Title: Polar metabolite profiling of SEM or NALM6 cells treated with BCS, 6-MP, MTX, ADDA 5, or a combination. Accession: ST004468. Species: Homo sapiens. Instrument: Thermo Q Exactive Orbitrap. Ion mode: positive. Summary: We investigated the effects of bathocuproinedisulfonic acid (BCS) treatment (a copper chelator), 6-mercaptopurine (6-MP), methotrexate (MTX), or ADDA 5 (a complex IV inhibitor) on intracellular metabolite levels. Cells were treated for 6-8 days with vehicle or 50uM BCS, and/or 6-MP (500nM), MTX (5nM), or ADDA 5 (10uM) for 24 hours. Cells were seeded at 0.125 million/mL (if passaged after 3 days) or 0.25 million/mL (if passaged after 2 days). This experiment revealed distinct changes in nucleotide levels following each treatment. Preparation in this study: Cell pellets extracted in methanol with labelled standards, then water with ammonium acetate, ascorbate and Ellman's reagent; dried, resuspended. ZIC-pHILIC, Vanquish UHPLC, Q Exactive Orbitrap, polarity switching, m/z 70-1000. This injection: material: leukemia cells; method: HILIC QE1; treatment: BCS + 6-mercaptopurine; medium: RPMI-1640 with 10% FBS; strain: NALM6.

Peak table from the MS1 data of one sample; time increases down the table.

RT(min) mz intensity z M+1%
13.42 130.086 2.4e5 - -
13.42 111.091 2.4e5 - -
13.42 75.055 2.1e5 - -
13.42 88.076 1.5e5 - -
13.42 120.065 1.2e5 - -
13.42 114.066 1.2e5 - -
13.42 734.981 5.2e4 - -
13.42 440.943 4.6e4 - -
13.42 84.081 3.9e4 - -
13.42 73.076 3.4e4 - -
13.42 199.091 3.1e4 - -
13.45 100.063 4.5e5 - -
13.45 85.039 1.4e5 - -
13.45 72.068 1.3e5 - -
13.45 137.116 2.9e4 - -
13.50 125.084 2.3e5 - -
13.50 119.085 9.0e4 - -
13.64 111.091 2.8e5 - -
13.67 125.084 2.9e5 - -
13.67 557.993 3.6e4 - -
13.67 371.021 3.2e4 - -
13.69 124.082 1.9e5 - -
13.69 119.085 1.3e5 - -
13.69 128.953 9.8e4 - -
13.69 366.066 5.1e4 - -
13.69 118.065 3.0e4 - -
13.72 266.113 3.2e4 - -
13.75 124.050 4.7e4 - -
13.78 175.110 1.2e5 - -
13.80 175.108 6.5e4 - -
13.83 129.138 8.9e4 - -
13.86 158.092 4.1e5 - -
13.86 130.097 1.7e5 - -
13.86 184.130 7.7e4 - -
13.86 112.095 4.8e4 - -
13.86 112.087 3.8e4 - -
13.86 122.084 3.3e4 - -
13.86 124.075 3.2e4 - -
13.86 84.081 3.1e4 - -
13.86 378.968 3.0e4 - -
13.89 175.125 9.7e4 - -
13.89 179.090 4.6e4 - -
13.89 198.104 4.0e4 - -
13.89 235.056 3.3e4 - -
13.89 259.075 2.9e4 - -
13.89 185.117 2.8e4 - -
13.97 125.084 5.1e5 - -
13.97 75.055 3.9e5 - -
13.97 124.091 3.7e5 - -
13.97 175.112 1.8e5 - -
13.97 124.050 1.0e5 - -
13.97 175.057 4.9e4 - -
13.97 428.036 4.1e4 - -
13.97 253.096 4.0e4 - -
13.97 185.135 3.8e4 - -
13.97 174.087 3.5e4 - -
13.99 197.100 5.8e5 - -
13.99 203.102 4.6e5 1 8
13.99 176.116 4.3e5 - -
13.99 154.990 2.9e5 - -
13.99 116.070 2.5e5 - -
13.99 184.124 2.5e5 - -
13.99 219.082 2.3e5 - -
13.99 207.109 1.5e5 - -
13.99 112.112 9.0e4 - -
13.99 138.105 7.2e4 - -
13.99 167.103 7.2e4 - -
13.99 70.065 6.2e4 - -
13.99 229.091 6.1e4 - -
13.99 113.963 5.3e4 - -
13.99 213.074 5.1e4 - -
13.99 157.108 5.1e4 - -
13.99 238.114 4.0e4 - -
13.99 522.251 3.9e4 - -
13.99 159.095 3.8e4 - -
13.99 191.113 3.4e4 - -
13.99 354.227 3.0e4 - -
13.99 457.303 3.0e4 - -
13.99 226.159 2.9e4 - -
14.02 350.157 3.2e4 - -
14.08 83.060 4.7e5 - -
14.08 173.001 3.0e4 - -
14.10 176.139 2.4e5 - -
14.10 175.129 6.4e4 - -
14.16 99.079 8.4e5 1 5
14.16 75.055 4.3e5 - -
14.16 125.084 3.6e5 1 7
14.16 114.066 2.1e5 - -
14.16 81.045 8.9e4 - -
14.16 138.066 8.7e4 - -
14.16 85.076 7.5e4 - -
14.16 111.066 5.8e4 - -
14.16 343.147 3.7e4 - -
14.16 97.039 3.3e4 - -
14.19 119.085 1.9e5 - -
14.19 112.050 5.2e4 - -
14.19 368.164 3.8e4 - -
14.19 170.044 3.3e4 - -
14.19 202.143 3.0e4 - -
14.19 273.032 2.9e4 - -
14.19 201.123 2.8e4 - -
14.21 129.138 1.4e5 - -
14.21 112.112 1.2e5 - -
14.21 244.129 8.8e4 - -
14.21 338.156 7.3e4 - -
14.21 118.079 5.8e4 - -
14.21 439.224 5.2e4 - -
14.21 525.280 5.0e4 - -
14.21 248.123 4.6e4 - -
14.21 445.382 4.4e4 - -
14.21 154.086 3.6e4 - -
14.21 125.038 3.5e4 - -
14.21 456.231 3.5e4 - -
14.21 182.045 3.3e4 - -
14.21 163.075 3.2e4 - -
14.21 254.084 3.2e4 - -
14.21 286.097 3.1e4 - -
14.21 387.165 3.0e4 - -
14.21 267.083 2.9e4 - -
14.21 271.095 2.9e4 - -
14.21 155.106 2.9e4 - -
14.21 123.091 2.8e4 - -
14.24 125.107 3.6e4 - -
14.24 161.096 2.8e4 - -
14.27 100.063 4.6e5 - -
14.27 85.039 2.4e5 - -
14.27 302.247 4.9e4 - -
14.27 171.040 3.2e4 - -
14.30 124.091 2.1e5 - -
14.30 72.068 1.1e5 - -
14.30 197.001 3.5e4 - -
14.30 137.082 3.5e4 - -
14.30 195.135 3.2e4 - -
14.30 110.071 2.8e4 - -
14.35 721.506 8.2e4 - -
14.35 114.110 3.0e4 - -
14.43 101.071 6.8e5 - -
14.43 124.082 1.6e5 - -
14.43 124.096 5.7e4 - -
14.43 110.060 2.9e4 - -
14.49 99.079 7.0e5 - -
14.49 119.085 1.9e5 - -
14.49 76.039 1.3e5 - -
14.49 179.093 8.9e4 - -
14.49 126.093 5.8e4 - -
14.49 347.953 4.8e4 - -
14.49 425.930 3.9e4 - -
14.49 169.977 3.5e4 - -
14.49 124.097 3.3e4 - -
14.49 175.071 2.9e4 - -
14.51 155.092 9.3e4 - -
14.51 171.993 5.1e4 - -
14.57 168.069 3.2e4 - -
14.57 158.081 2.8e4 - -
14.60 142.948 6.6e4 - -
14.60 173.000 3.2e4 - -
14.62 176.082 5.3e4 - -
14.62 193.122 2.8e4 - -
14.65 126.093 3.6e4 - -
14.71 178.035 3.1e4 - -
14.71 325.143 3.1e4 - -
14.76 145.170 4.0e4 - -
14.76 96.081 3.7e4 - -
14.79 167.034 3.5e4 - -
14.82 99.079 5.4e5 - -
14.82 173.092 4.0e4 - -
14.82 198.112 3.1e4 - -
14.82 256.263 2.9e4 - -
14.84 409.072 3.2e5 1 14
14.84 159.076 1.2e5 - -
14.84 229.129 7.6e4 - -
14.84 436.009 5.2e4 - -
14.84 166.013 5.1e4 - -
14.84 343.147 4.7e4 - -
14.84 179.045 4.7e4 - -
14.84 180.109 4.5e4 - -
14.84 227.066 4.2e4 - -
14.84 172.169 3.4e4 - -
14.84 548.228 3.2e4 - -
14.84 171.040 3.1e4 - -
14.84 110.071 3.1e4 - -
14.84 220.071 3.0e4 - -
14.84 172.097 2.8e4 - -
14.87 124.082 1.9e5 - -
14.87 124.094 6.4e4 - -
14.87 124.050 5.6e4 - -
14.87 162.066 3.9e4 - -
14.87 143.045 3.8e4 - -
14.87 122.060 3.3e4 - -
14.87 202.143 3.2e4 - -
14.87 191.045 3.2e4 - -
14.87 168.946 3.0e4 - -
14.87 242.065 3.0e4 - -
14.90 414.026 1.1e5 - -
14.90 267.083 3.8e4 - -
14.90 206.056 3.2e4 - -
14.92 181.990 6.5e4 - -
14.92 239.012 5.6e4 - -
14.92 164.082 5.0e4 - -
14.92 273.032 3.2e4 - -
